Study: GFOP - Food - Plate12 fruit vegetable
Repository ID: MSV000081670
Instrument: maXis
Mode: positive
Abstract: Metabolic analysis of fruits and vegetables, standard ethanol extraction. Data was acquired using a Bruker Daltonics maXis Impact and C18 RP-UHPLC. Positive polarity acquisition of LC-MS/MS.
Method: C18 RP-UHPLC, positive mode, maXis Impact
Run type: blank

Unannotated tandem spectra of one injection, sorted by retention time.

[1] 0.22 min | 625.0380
(393.972, 21) / (413.978, 15) / (415.974, 13) / (455.988, 18) / (475.996, 21) / (477.989, 37) / (540.006, 101) / (541.008, 14) / (558.017, 37) / (622.029, 1000) / (623.032, 186)

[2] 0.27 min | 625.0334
(331.956, 10) / (393.971, 22) / (413.978, 15) / (415.975, 14) / (455.988, 18) / (475.994, 22) / (477.989, 39) / (540.007, 101) / (541.009, 14) / (558.019, 35) / (622.029, 1000) / (623.032, 180)

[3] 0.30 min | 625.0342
(331.955, 11) / (393.972, 19) / (413.977, 12) / (415.973, 15) / (455.987, 18) / (475.996, 19) / (477.991, 36) / (540.007, 105) / (541.009, 15) / (558.017, 32) / (622.029, 1000) / (623.032, 183)

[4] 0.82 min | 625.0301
(393.972, 21) / (413.977, 14) / (415.975, 12) / (455.990, 19) / (475.995, 23) / (477.989, 39) / (540.006, 102) / (541.011, 13) / (558.018, 39) / (622.029, 1000) / (623.032, 184)

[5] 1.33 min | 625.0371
(331.955, 10) / (393.970, 18) / (413.978, 13) / (415.972, 16) / (455.987, 20) / (475.994, 20) / (477.990, 39) / (540.007, 102) / (541.011, 14) / (558.017, 35) / (622.029, 1000) / (623.032, 181)

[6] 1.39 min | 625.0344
(393.972, 21) / (413.979, 13) / (415.973, 13) / (455.989, 19) / (475.993, 21) / (477.990, 42) / (540.006, 105) / (541.009, 17) / (558.017, 36) / (622.029, 1000) / (623.032, 192)

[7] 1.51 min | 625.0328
(331.954, 11) / (393.971, 21) / (413.977, 15) / (415.972, 16) / (455.987, 19) / (475.994, 23) / (477.990, 41) / (540.007, 109) / (541.009, 14) / (558.016, 38) / (622.029, 1000) / (623.032, 179)

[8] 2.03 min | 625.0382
(393.970, 19) / (413.977, 13) / (415.972, 13) / (455.987, 16) / (475.995, 22) / (477.989, 38) / (540.006, 104) / (541.008, 14) / (558.016, 37) / (622.029, 1000) / (623.031, 182)

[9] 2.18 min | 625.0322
(331.954, 10) / (393.972, 17) / (413.976, 13) / (415.974, 12) / (455.989, 19) / (475.994, 21) / (477.989, 40) / (540.006, 102) / (541.007, 14) / (558.017, 40) / (622.029, 1000) / (623.031, 188)

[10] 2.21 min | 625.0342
(393.970, 18) / (413.978, 14) / (415.972, 13) / (455.988, 16) / (475.992, 18) / (477.989, 36) / (540.006, 101) / (541.008, 13) / (558.017, 34) / (622.029, 1000) / (623.031, 179)

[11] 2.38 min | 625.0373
(393.972, 20) / (413.978, 14) / (415.973, 15) / (455.988, 17) / (475.994, 23) / (477.990, 39) / (540.007, 100) / (541.008, 16) / (558.018, 36) / (622.029, 1000) / (623.032, 184)

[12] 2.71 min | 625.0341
(331.954, 12) / (351.960, 10) / (393.971, 20) / (413.978, 13) / (415.974, 15) / (455.988, 17) / (475.994, 23) / (477.990, 37) / (540.007, 103) / (541.007, 12) / (558.017, 33) / (622.029, 1000) / (623.032, 185)

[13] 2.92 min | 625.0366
(393.972, 17) / (413.979, 14) / (415.971, 15) / (455.989, 19) / (475.993, 20) / (477.989, 41) / (540.006, 104) / (541.009, 14) / (558.016, 38) / (622.029, 1000) / (623.032, 190)

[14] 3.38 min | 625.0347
(351.960, 10) / (393.971, 21) / (413.978, 14) / (415.974, 13) / (455.988, 20) / (475.993, 23) / (477.990, 39) / (540.006, 103) / (541.009, 14) / (558.016, 37) / (622.029, 1000) / (623.032, 183)

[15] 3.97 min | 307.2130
(137.009, 163) / (139.027, 50) / (153.004, 178) / (154.994, 64) / (155.020, 485) / (156.019, 97) / (156.999, 70) / (171.016, 1000) / (172.016, 122) / (173.020, 52) / (189.027, 73) / (191.023, 63) / (223.122, 73)

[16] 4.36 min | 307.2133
(121.017, 24) / (137.010, 101) / (139.024, 29) / (153.004, 137) / (154.002, 20) / (154.989, 24) / (155.020, 323) / (156.022, 36) / (157.001, 48) / (157.997, 20) / (171.015, 1000) / (172.016, 127) / (173.020, 83) / (189.026, 28) / (223.120, 45) / (239.114, 20)

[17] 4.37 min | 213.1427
(95.006, 26) / (105.034, 25) / (111.039, 33) / (113.018, 254) / (127.031, 27) / (129.049, 1000) / (130.047, 77) / (131.028, 153) / (133.010, 31) / (145.044, 397) / (146.044, 37) / (150.073, 28) / (167.066, 28) / (177.086, 27) / (179.100, 76) / (195.108, 49) / (195.130, 99) / (197.110, 31) / (213.143, 124)

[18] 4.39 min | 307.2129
(121.013, 37) / (137.009, 91) / (137.060, 28) / (139.020, 34) / (153.006, 146) / (155.020, 389) / (156.020, 49) / (157.001, 31) / (171.014, 1000) / (172.016, 120) / (173.013, 120) / (177.007, 23) / (179.031, 22) / (189.026, 51) / (223.117, 79) / (239.116, 37) / (307.211, 41)

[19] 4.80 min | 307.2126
(121.015, 48) / (137.010, 86) / (138.006, 13) / (139.012, 13) / (139.025, 22) / (153.004, 143) / (154.005, 13) / (155.019, 375) / (156.021, 33) / (157.001, 57) / (171.015, 1000) / (172.013, 98) / (173.010, 52) / (174.020, 17) / (189.026, 33) / (223.119, 54) / (239.112, 39) / (240.117, 15)

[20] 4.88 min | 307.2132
(121.014, 30) / (122.997, 12) / (137.010, 62) / (138.008, 15) / (139.026, 27) / (153.004, 121) / (154.007, 15) / (155.020, 345) / (156.023, 36) / (156.999, 30) / (157.021, 17) / (158.993, 16) / (171.015, 1000) / (172.015, 86) / (173.011, 53) / (189.025, 56) / (200.105, 12) / (223.120, 41) / (224.122, 13) / (239.117, 60) / (307.214, 27)

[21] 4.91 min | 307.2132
(121.015, 34) / (137.010, 74) / (137.058, 13) / (138.009, 21) / (138.997, 13) / (139.026, 35) / (153.005, 67) / (154.007, 15) / (155.020, 292) / (156.024, 36) / (157.001, 73) / (171.015, 1000) / (172.016, 110) / (173.012, 73) / (189.025, 59) / (191.021, 12) / (223.117, 60) / (239.115, 36) / (243.061, 12) / (307.212, 22)

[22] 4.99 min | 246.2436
(70.067, 25) / (88.077, 128) / (102.091, 38) / (106.088, 65) / (173.008, 20) / (175.002, 24) / (184.210, 26) / (186.996, 18) / (193.011, 20) / (202.217, 34) / (228.233, 170) / (229.238, 42) / (246.244, 1000)

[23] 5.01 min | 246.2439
(70.067, 27) / (88.077, 119) / (102.093, 36) / (106.088, 118) / (184.205, 11) / (202.218, 29) / (228.195, 14) / (228.233, 199) / (229.234, 32) / (244.209, 11) / (246.244, 1000)

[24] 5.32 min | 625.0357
(393.972, 18) / (413.977, 13) / (415.973, 16) / (455.988, 20) / (475.994, 22) / (477.990, 38) / (540.006, 101) / (541.007, 15) / (558.017, 36) / (622.029, 1000) / (623.031, 191)

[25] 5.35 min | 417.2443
(371.243, 144) / (417.247, 1000)

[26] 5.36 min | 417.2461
(313.199, 52) / (371.241, 185) / (372.247, 48) / (417.246, 1000)

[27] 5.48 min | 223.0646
(149.025, 721) / (169.045, 236) / (191.008, 239) / (209.013, 1000) / (210.013, 276) / (214.988, 286)

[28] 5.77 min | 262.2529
(148.112, 62) / (149.121, 105) / (163.133, 23) / (178.161, 1000) / (179.163, 153) / (262.254, 672)

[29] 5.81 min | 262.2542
(135.106, 37) / (149.120, 112) / (178.161, 1000) / (179.163, 138) / (262.255, 846)

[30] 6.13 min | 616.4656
(117.092, 313) / (175.132, 204) / (233.175, 148) / (331.956, 140) / (351.959, 91) / (393.973, 223) / (395.967, 122) / (413.980, 79) / (415.973, 158) / (455.984, 269) / (475.993, 262) / (477.989, 420) / (540.004, 1000) / (558.017, 398)

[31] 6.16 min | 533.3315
(337.106, 43) / (487.321, 103) / (533.332, 1000)

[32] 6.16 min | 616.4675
(117.088, 85) / (267.942, 57) / (287.952, 53) / (289.945, 49) / (291.940, 64) / (329.960, 51) / (331.961, 125) / (353.956, 64) / (393.969, 227) / (413.980, 167) / (415.970, 109) / (455.990, 217) / (475.992, 181) / (477.989, 400) / (540.009, 1000) / (558.016, 370)

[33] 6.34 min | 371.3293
(268.264, 1000) / (269.268, 162) / (306.500, 54) / (307.496, 48) / (317.495, 108) / (356.353, 234)

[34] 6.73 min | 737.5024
(737.347, 18) / (737.393, 25) / (737.504, 1000)

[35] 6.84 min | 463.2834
(243.137, 1000) / (244.140, 161) / (245.143, 22) / (261.147, 140) / (262.149, 24) / (284.161, 11)

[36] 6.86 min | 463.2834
(243.137, 1000) / (244.140, 140) / (245.142, 15) / (261.147, 143) / (262.149, 17)

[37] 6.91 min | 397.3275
(191.029, 33) / (321.333, 39) / (379.316, 1000) / (380.320, 314) / (381.315, 54) / (397.327, 70)

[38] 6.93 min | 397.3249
(296.297, 221) / (321.318, 52) / (322.330, 43) / (379.315, 1000) / (380.316, 280) / (381.313, 87) / (397.325, 105)

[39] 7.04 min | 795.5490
(795.363, 20) / (795.424, 23) / (795.542, 1000)

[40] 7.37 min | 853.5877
(853.436, 18) / (853.586, 1000)

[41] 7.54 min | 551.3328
(89.066, 37) / (133.082, 35) / (247.208, 34) / (548.325, 100) / (548.827, 102) / (551.332, 1000)

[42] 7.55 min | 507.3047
(121.067, 51) / (133.091, 44) / (247.206, 42) / (464.248, 31) / (504.297, 119) / (504.802, 93) / (505.302, 78) / (507.304, 1000)

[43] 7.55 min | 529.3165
(133.087, 52) / (407.204, 40) / (526.311, 71) / (526.805, 111) / (527.318, 69) / (529.319, 1000)

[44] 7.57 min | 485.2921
(133.087, 48) / (460.767, 44) / (482.286, 156) / (482.784, 144) / (483.290, 83) / (485.293, 1000)

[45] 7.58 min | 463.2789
(121.067, 75) / (247.206, 75) / (337.276, 113) / (375.198, 62) / (451.231, 57) / (460.271, 255) / (460.769, 242) / (461.268, 57) / (463.280, 1000)

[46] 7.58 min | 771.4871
(771.329, 15) / (771.488, 1000)

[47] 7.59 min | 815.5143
(811.553, 6) / (812.572, 5) / (815.513, 1000)

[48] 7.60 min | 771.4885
(771.345, 14) / (771.487, 1000)

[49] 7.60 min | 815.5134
(291.232, 7) / (815.515, 1000)

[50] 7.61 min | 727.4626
(727.461, 1000)

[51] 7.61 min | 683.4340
(337.107, 6) / (353.286, 17) / (359.287, 7) / (359.785, 9) / (368.287, 29) / (368.788, 19) / (683.436, 1000)

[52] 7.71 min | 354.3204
(61.016, 585) / (79.022, 147) / (93.039, 174) / (95.017, 420) / (103.058, 144) / (105.036, 145) / (106.089, 246) / (107.054, 171) / (113.081, 147) / (115.055, 163) / (117.074, 1000) / (118.077, 169) / (129.075, 167) / (131.092, 417) / (135.089, 226) / (147.084, 260) / (149.101, 314) / (313.295, 230) / (314.298, 145) / (332.309, 174) / (340.357, 765)

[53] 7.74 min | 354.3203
(61.014, 487) / (75.029, 291) / (77.006, 293) / (79.021, 225) / (93.038, 571) / (95.018, 546) / (99.064, 255) / (102.096, 145) / (103.058, 130) / (113.028, 138) / (117.074, 1000) / (121.066, 155) / (131.092, 429) / (135.085, 365) / (145.109, 174) / (147.085, 278) / (149.099, 160) / (331.296, 201) / (340.359, 378)

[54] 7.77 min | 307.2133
(137.011, 102) / (153.003, 102) / (155.019, 344) / (171.015, 1000) / (172.015, 101) / (173.017, 78) / (223.121, 55)

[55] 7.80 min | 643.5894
(137.009, 70) / (139.028, 50) / (153.005, 153) / (155.020, 383) / (171.015, 1000) / (172.016, 111) / (173.013, 96) / (189.027, 67) / (391.307, 416) / (392.311, 147) / (393.302, 118) / (408.307, 44) / (545.235, 46) / (640.424, 60) / (641.434, 63) / (643.591, 389)

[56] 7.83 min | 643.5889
(133.086, 47) / (137.008, 70) / (139.025, 74) / (153.004, 142) / (155.022, 253) / (171.015, 1000) / (172.016, 133) / (173.013, 109) / (391.308, 609) / (392.308, 174) / (393.310, 86) / (407.303, 61) / (640.562, 40) / (643.589, 273)

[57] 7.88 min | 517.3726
(221.150, 70) / (242.147, 48) / (359.283, 39) / (359.782, 41) / (368.286, 112) / (368.790, 81) / (369.288, 42) / (405.271, 24) / (517.373, 1000)

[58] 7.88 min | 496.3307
(171.016, 46) / (405.269, 71) / (493.323, 95) / (493.828, 72) / (496.331, 1000)

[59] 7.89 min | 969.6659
(969.487, 22) / (969.669, 1000)

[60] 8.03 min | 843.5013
(184.075, 87) / (359.282, 78) / (367.266, 51) / (368.290, 273) / (368.791, 98) / (369.289, 63) / (515.419, 82) / (843.510, 1000)
